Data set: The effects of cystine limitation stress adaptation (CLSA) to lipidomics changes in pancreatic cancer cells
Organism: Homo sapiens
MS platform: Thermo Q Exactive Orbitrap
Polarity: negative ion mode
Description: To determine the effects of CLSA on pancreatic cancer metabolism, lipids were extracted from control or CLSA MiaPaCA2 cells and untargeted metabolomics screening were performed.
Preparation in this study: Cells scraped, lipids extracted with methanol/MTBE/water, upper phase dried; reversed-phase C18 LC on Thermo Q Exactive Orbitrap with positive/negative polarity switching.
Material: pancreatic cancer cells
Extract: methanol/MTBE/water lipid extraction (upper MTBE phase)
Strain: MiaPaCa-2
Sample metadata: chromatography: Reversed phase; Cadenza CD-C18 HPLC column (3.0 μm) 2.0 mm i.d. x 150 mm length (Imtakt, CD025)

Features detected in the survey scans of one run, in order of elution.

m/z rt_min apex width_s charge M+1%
482.1883 10.56 1.7e5 30 - -
185.1191 10.56 1.7e5 26 - -
521.2237 10.56 1.6e5 21 - -
299.1503 10.56 1.6e5 32 - -
375.1301 10.56 1.6e5 29 - -
406.1359 10.56 1.5e5 30 - -
470.1883 10.56 1.4e5 21 - -
410.1674 10.56 1.3e5 27 - -
277.1294 10.56 1.0e5 26 - -
141.0567 10.56 9.1e4 39 - -
297.1345 10.56 8.7e4 27 - -
349.1874 10.56 8.0e4 29 - -
403.1981 10.61 6.1e5 21 - -
303.1089 10.61 5.6e5 32 - -
389.1822 10.61 5.3e5 27 - -
347.1353 10.61 5.2e5 27 - -
317.1611 10.61 5.2e5 24 - -
359.1716 10.61 4.9e5 24 - -
379.1617 10.61 4.9e5 14 - -
190.9292 10.61 4.8e5 17 - -
243.0876 10.61 4.6e5 27 - -
405.1773 10.61 4.2e5 21 - -
537.2553 10.61 4.2e5 24 - -
329.1610 10.61 4.1e5 29 - -
271.1188 10.61 4.0e5 29 - -
417.1773 10.61 3.8e5 21 - -
387.1664 10.61 3.8e5 15 - -
403.1621 10.61 3.7e5 24 - -
461.2032 10.61 3.7e5 27 - -
232.9321 10.61 3.5e5 12 - -
433.1720 10.61 3.5e5 27 - -
505.2659 10.61 3.4e5 18 - -
393.1772 10.61 3.4e5 14 - -
162.9833 10.61 3.2e5 49 - -
491.2140 10.61 3.2e5 17 - -
373.1510 10.61 3.1e5 27 - -
329.1247 10.61 3.0e5 27 - -
509.2242 10.61 3.0e5 24 - -
459.2242 10.61 2.9e5 17 - -
380.1567 10.61 2.8e5 24 - -
